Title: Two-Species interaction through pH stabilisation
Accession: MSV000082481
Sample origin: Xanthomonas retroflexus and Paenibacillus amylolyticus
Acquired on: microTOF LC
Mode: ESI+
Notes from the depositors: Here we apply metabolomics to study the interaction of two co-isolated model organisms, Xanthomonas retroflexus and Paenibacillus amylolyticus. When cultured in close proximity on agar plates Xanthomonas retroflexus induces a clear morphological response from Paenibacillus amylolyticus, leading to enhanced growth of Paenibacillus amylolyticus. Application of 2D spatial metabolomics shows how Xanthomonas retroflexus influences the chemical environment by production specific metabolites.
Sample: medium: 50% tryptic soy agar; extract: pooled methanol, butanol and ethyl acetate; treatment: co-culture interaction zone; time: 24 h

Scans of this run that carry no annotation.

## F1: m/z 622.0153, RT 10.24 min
# VS (over 50%)
540.005
# S (15 to 50%)
331.956 393.970 413.980 415.972 455.988 475.992 477.990 558.019
# M (4 to 15%)
125.991 219.177 227.931 245.937 267.947 269.936 274.936 287.954 289.947 290.931 311.950 333.951 349.963 351.965 352.946 353.958 373.971 395.964 541.011

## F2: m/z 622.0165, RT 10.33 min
# VS (over 50%)
540.006
# S (15 to 50%)
289.945 331.954 351.965 393.973 413.977 415.967 455.985 475.992 477.986 558.014
# M (4 to 15%)
247.935 267.939 269.940 287.952 290.931 291.940 309.956 329.960 333.954 349.972 353.953 373.969 391.978 457.977 478.995 541.010 585.429

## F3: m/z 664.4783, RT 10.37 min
# VS (over 50%)
523.471
# S (15 to 50%)
524.475
# M (4 to 15%)
109.103 225.219 268.265 269.271 299.261 521.452 525.478

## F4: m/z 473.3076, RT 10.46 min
# VS (over 50%)
361.194
# S (15 to 50%)
249.071 305.131 362.197
# M (4 to 15%)
250.075 306.136 417.258
# W (up to 4%)
363.198 418.260

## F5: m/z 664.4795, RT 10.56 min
# VS (over 50%)
523.473
# S (15 to 50%)
268.266 524.476
# M (4 to 15%)
299.262 521.459 525.476
# W (up to 4%)
522.462

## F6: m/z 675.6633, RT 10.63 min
# VS (over 50%)
338.345
# S (15 to 50%)
303.306 321.318 339.347
# M (4 to 15%)
212.202 304.309 322.320 535.474
# W (up to 4%)
97.101 111.114 114.094 121.104 128.109 135.119 142.125 149.135 163.151 191.181 198.188 205.197 226.219 237.225 240.235 254.253 268.267 282.283 296.309 340.352

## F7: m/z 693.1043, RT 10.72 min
# VS (over 50%)
549.489
# S (15 to 50%)
223.068 225.046 234.149 281.052 283.052 299.062 301.066 355.067 357.065 400.981 401.989 402.985 416.044 417.032 420.001 420.996 548.479 550.490

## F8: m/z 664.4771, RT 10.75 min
# VS (over 50%)
523.472
# S (15 to 50%)
341.018 359.031 524.474
# M (4 to 15%)
149.045 207.033 221.086 225.047 239.098 267.001 268.265 285.013 299.063 299.263 324.989 355.073 360.033 400.983 521.458 525.480
# W (up to 4%)
147.067 167.059

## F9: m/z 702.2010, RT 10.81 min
# VS (over 50%)
355.071
# S (15 to 50%)
223.067 225.047 281.054 285.011 299.066 341.019 356.071 359.034
# M (4 to 15%)
149.048 207.035 224.067 226.046 267.002 282.053 283.052 297.085 300.065 301.064 342.020 343.014 357.068 360.028 361.031 371.104 373.088 429.089 430.089

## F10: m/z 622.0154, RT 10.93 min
# VS (over 50%)
477.987 540.003
# S (15 to 50%)
289.945 331.956 373.968 393.970 413.980 415.973 455.990 475.997 558.016
# M (4 to 15%)
206.973 245.938 269.938 274.934 287.950 290.932 311.956 329.956 351.960 352.945 457.987 541.005 559.015

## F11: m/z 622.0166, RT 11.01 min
# VS (over 50%)
477.988 540.007
# S (15 to 50%)
269.938 289.951 331.954 393.970 415.979 449.218 455.987 475.995 505.283 541.008 558.017 583.325
# M (4 to 15%)
245.941 248.921 267.945 274.936 309.957 329.964 351.964 371.966 395.973 413.981 455.199 619.116

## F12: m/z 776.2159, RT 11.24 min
# VS (over 50%)
355.072
# S (15 to 50%)
223.066 281.053 285.012 299.063 341.020 356.072 357.069 359.031 371.103
# M (4 to 15%)
207.035 224.067 225.051 267.001 282.054 286.012 297.084 300.064 301.060 342.020 358.068 360.030 361.028 372.103 373.092 415.038 429.089 430.092

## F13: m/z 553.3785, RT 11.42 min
# VS (over 50%)
313.183
# S (15 to 50%)
314.185
# M (4 to 15%)
263.200 315.182
# W (up to 4%)
312.174

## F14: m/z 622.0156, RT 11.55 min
# VS (over 50%)
540.011
# S (15 to 50%)
455.985 477.989 558.017

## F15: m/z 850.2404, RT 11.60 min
# VS (over 50%)
355.071
# S (15 to 50%)
223.065 281.051 285.012 299.063 341.019 356.070 357.069 359.029 371.103 429.087
# M (4 to 15%)
225.048 267.002 282.055 286.010 297.084 300.063 301.060 342.016 343.015 358.067 360.031 361.025 372.100 415.035 430.092 431.088 445.114

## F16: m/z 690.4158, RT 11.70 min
# VS (over 50%)
495.267 551.328
# S (15 to 50%)
439.207 496.269 552.334
# M (4 to 15%)
383.142 440.207 497.273 607.393 608.389

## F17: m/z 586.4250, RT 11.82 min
# VS (over 50%)
474.313
# S (15 to 50%)
362.189 418.252 475.317 530.376
# M (4 to 15%)
306.128 419.254 476.322 531.382
# W (up to 4%)
282.164 324.211 363.193

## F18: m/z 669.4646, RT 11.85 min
# VS (over 50%)
474.313 530.375
# S (15 to 50%)
418.251 475.315 531.378 586.439
# M (4 to 15%)
362.190 419.253 587.443
# W (up to 4%)
306.128 363.193 476.316 532.382 588.441

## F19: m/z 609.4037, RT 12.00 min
# VS (over 50%)
369.205 441.226

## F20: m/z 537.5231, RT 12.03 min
# VS (over 50%)
282.280
# S (15 to 50%)
283.285
# M (4 to 15%)
281.298 299.305 300.308

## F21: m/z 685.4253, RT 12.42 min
# VS (over 50%)
496.268 552.330
